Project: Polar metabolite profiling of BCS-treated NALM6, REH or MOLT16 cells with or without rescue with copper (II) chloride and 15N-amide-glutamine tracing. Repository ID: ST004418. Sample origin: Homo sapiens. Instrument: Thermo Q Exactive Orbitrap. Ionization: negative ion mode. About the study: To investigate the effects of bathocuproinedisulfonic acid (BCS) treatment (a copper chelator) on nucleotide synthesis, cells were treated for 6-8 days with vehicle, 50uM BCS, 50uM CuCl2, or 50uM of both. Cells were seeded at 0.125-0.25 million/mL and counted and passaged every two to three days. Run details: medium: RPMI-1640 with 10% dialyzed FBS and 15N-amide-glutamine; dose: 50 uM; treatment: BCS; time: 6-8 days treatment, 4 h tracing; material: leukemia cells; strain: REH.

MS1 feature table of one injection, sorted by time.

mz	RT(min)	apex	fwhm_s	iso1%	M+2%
76.748	6.28	2.8e5	7	-	-
286.920	6.28	2.3e5	6	-	-
145.016	6.30	2.6e6	10	-	-
102.020	6.30	1.7e6	16	-	-
347.027	6.30	1.5e6	12	-	-
306.972	6.30	1.2e6	6	-	-
258.092	6.30	1.2e6	10	-	-
394.923	6.30	1.1e6	12	-	-
152.986	6.30	8.8e5	6	-	-
153.990	6.30	6.6e5	16	-	-
154.059	6.30	6.5e5	13	-	-
277.944	6.30	6.4e5	5	-	-
379.979	6.30	4.9e5	15	-	-
365.995	6.30	4.9e5	16	-	-
309.994	6.30	4.5e5	9	-	-
378.970	6.30	4.4e5	22	-	-
243.991	6.30	3.6e5	7	-	-
257.948	6.30	3.1e5	4	-	-
258.012	6.30	3.0e5	6	-	-
246.986	6.30	2.6e5	6	-	-
395.174	6.32	1.6e6	8	-	-
257.877	6.32	4.0e5	3	-	-
408.047	6.32	3.8e5	24	-	-
373.022	6.32	3.7e5	15	-	-
242.177	6.32	2.7e5	6	-	-
226.997	6.33	6.5e5	10	-	-
108.004	6.33	5.8e5	6	-	-
115.005	6.33	5.1e5	23	-	-
88.004	6.33	5.0e5	13	-	-
192.025	6.33	4.1e5	9	-	-
394.752	6.35	1.0e6	8	-	-
307.004	6.35	8.1e5	10	-	-
153.993	6.35	1.6e6	4	-	-
101.025	6.35	9.9e5	34	-	-
200.999	6.35	5.5e5	90	-	-
208.987	6.35	4.0e5	6	-	-
381.990	6.35	3.5e5	6	-	-
236.969	6.35	2.8e5	5	-	-
124.996	6.38	1.5e6	12	-	-
257.872	6.38	8.6e5	3	-	-
129.032	6.38	4.5e5	41	-	-
123.988	6.38	4.4e5	10	-	-
154.983	6.38	3.3e5	10	-	-
90.028	6.38	2.3e5	12	-	-
88.988	6.38	2.2e5	16	-	-
409.044	6.40	2.6e6	6	15	-
594.979	6.40	2.0e6	6	23	-
276.017	6.40	1.9e6	22	-	-
390.038	6.40	1.8e6	4	-	-
87.997	6.40	1.5e6	4	-	-
555.021	6.40	7.6e5	7	-	-
413.085	6.40	6.0e5	11	-	-
214.988	6.40	5.7e5	12	-	-
537.011	6.40	5.5e5	16	-	-
588.991	6.40	5.4e5	16	-	-
157.125	6.40	4.7e5	35	-	-
246.024	6.40	4.1e5	6	-	-
283.265	6.40	3.9e5	8	-	-
390.050	6.40	3.5e5	6	-	-
76.748	6.40	2.9e5	4	-	-
294.994	6.40	2.9e5	13	-	-
261.990	6.40	2.3e5	3	-	-
626.953	6.40	2.3e5	9	-	-
307.127	6.40	2.1e5	9	-	-
258.022	6.43	2.8e5	10	-	-
369.003	6.43	2.3e5	18	-	-
584.978	6.44	3.5e5	15	-	-
605.004	6.44	2.8e5	9	-	-
245.972	6.45	1.7e6	5	-	-
229.978	6.45	1.0e6	5	-	-
366.971	6.45	2.8e5	9	-	-
363.038	6.45	2.7e5	4	-	-
214.996	6.45	2.6e5	18	-	-
205.975	6.45	2.4e5	7	-	-
126.021	6.45	2.3e5	6	-	-
235.978	6.45	2.1e5	13	-	-
337.014	6.45	1.8e5	19	-	-
394.757	6.47	9.5e5	6	23	-
106.042	6.47	2.4e6	7	-	-
212.076	6.47	8.1e5	54	-	-
307.001	6.47	5.5e5	7	-	-
201.022	6.47	3.1e5	6	-	-
214.010	6.47	3.0e5	6	-	-
113.993	6.47	2.3e5	7	-	-
234.986	6.47	2.2e5	10	-	-
417.950	6.47	1.8e5	7	-	-
261.974	6.49	2.8e5	14	-	-
139.991	6.50	1.9e6	7	-	-
98.025	6.50	4.4e5	28	-	-
82.030	6.50	2.5e5	22	-	-
228.997	6.50	2.4e5	7	-	-
306.971	6.52	4.2e5	4	-	-
593.982	6.52	2.5e5	4	-	-
83.025	6.52	1.7e6	10	-	-
106.997	6.52	4.8e5	4	-	-
168.014	6.52	4.6e5	28	-	-
124.053	6.52	3.9e5	12	-	-
368.010	6.52	3.9e5	7	-	-
108.004	6.52	2.4e5	7	-	-
353.008	6.52	2.4e5	6	-	-
138.972	6.52	2.3e5	9	-	-
246.006	6.52	1.7e5	12	-	-
258.979	6.54	6.8e5	4	-	-
395.053	6.54	2.0e5	6	-	-
197.978	6.55	3.5e5	18	-	-
143.109	6.55	3.4e5	32	-	-
258.024	6.55	2.7e5	11	-	-
199.992	6.55	2.6e5	19	-	-
130.016	6.55	2.4e5	7	-	-
118.043	6.55	2.4e5	9	-	-
129.058	6.55	1.7e5	9	-	-
394.762	6.57	8.0e5	6	-	-
395.178	6.57	7.7e5	6	-	-
257.956	6.57	1.9e5	10	-	-
367.007	6.57	2.1e6	35	-	-
245.016	6.57	1.6e6	7	-	-
123.011	6.57	4.1e5	32	-	-
395.168	6.60	6.3e5	4	-	-
395.995	6.60	6.2e5	10	-	-
171.016	6.60	5.8e5	6	-	-
74.025	6.60	5.7e5	21	-	-
108.005	6.60	4.6e5	6	-	-
201.022	6.60	3.2e5	6	-	-
153.990	6.60	3.1e5	6	-	-
99.020	6.60	3.0e5	34	-	-
352.982	6.60	2.2e5	12	-	-
164.019	6.60	2.1e5	7	-	-
228.008	6.60	2.1e5	3	-	-
154.983	6.60	2.1e5	12	-	-
409.044	6.62	2.5e6	6	-	-
139.991	6.62	2.4e6	7	-	-
812.921	6.62	2.1e6	7	37	23
175.026	6.62	1.5e6	7	-	-
151.982	6.62	1.4e6	7	-	-
395.173	6.62	1.3e6	3	-	-
277.944	6.62	1.2e6	4	-	-
408.060	6.62	1.0e6	4	-	-
217.021	6.62	9.5e5	7	-	-
135.032	6.62	9.4e5	48	-	-
306.967	6.62	9.3e5	4	-	-
394.923	6.62	7.4e5	6	-	-
289.038	6.62	7.3e5	7	-	-
106.997	6.62	7.1e5	9	-	-
126.988	6.62	6.9e5	6	-	-
87.997	6.62	6.6e5	6	-	-
427.055	6.62	6.5e5	6	-	-
641.945	6.62	6.0e5	6	-	-
152.987	6.62	5.8e5	6	-	-
135.058	6.62	4.9e5	10	-	-
132.058	6.62	4.6e5	12	-	-
154.998	6.62	4.6e5	7	-	-
410.960	6.62	4.4e5	9	-	-
333.043	6.62	3.9e5	7	-	-
137.106	6.62	3.7e5	10	-	-
166.016	6.62	3.4e5	28	-	-
372.958	6.62	3.3e5	8	-	-
280.058	6.62	3.0e5	6	-	-
196.042	6.62	2.9e5	12	-	-
352.016	6.62	2.9e5	15	-	-
243.991	6.62	2.8e5	9	-	-
134.038	6.62	2.7e5	6	-	-
321.985	6.62	2.7e5	9	-	-
366.987	6.62	2.6e5	22	-	-
183.989	6.62	2.5e5	13	-	-
394.908	6.62	2.5e5	8	-	-
167.989	6.62	2.4e5	10	-	-
258.008	6.62	2.3e5	9	-	-
310.978	6.62	2.3e5	9	-	-
244.008	6.62	2.0e5	6	-	-
198.987	6.62	1.7e5	12	-	-
109.042	6.64	1.1e6	28	-	-
97.041	6.64	3.5e5	19	-	-
82.041	6.64	2.7e5	19	-	-
121.042	6.64	2.2e5	21	-	-
107.038	6.64	1.7e5	6	-	-
100.041	6.67	1.9e5	6	-	-
94.981	6.69	5.9e5	19	-	-
152.987	6.69	4.4e5	6	-	-
136.042	6.69	3.1e5	31	-	-
85.005	6.69	2.7e5	26	-	-
257.875	6.69	2.5e5	6	-	-
121.031	6.72	5.2e5	47	-	-
378.970	6.72	1.9e5	8	-	-
156.014	6.72	1.8e5	18	-	-
91.030	6.74	6.7e5	18	-	-
120.058	6.74	3.2e5	13	-	-
124.053	6.74	2.6e5	10	-	-
352.016	6.74	1.9e5	15	-	-
150.069	6.74	1.9e5	9	-	-
199.172	6.74	1.8e5	7	-	-
219.176	6.74	1.8e5	10	-	-
130.043	6.77	5.9e5	6	-	-
132.058	6.77	5.8e5	7	-	-
133.054	6.77	2.5e5	6	-	-
148.053	6.77	2.5e5	9	-	-
171.069	6.77	2.1e5	6	-	-
395.946	6.79	3.0e5	13	-	-
183.014	6.79	2.3e5	50	-	-
372.958	6.81	1.7e5	12	-	-
92.026	6.82	2.5e5	4	-	-
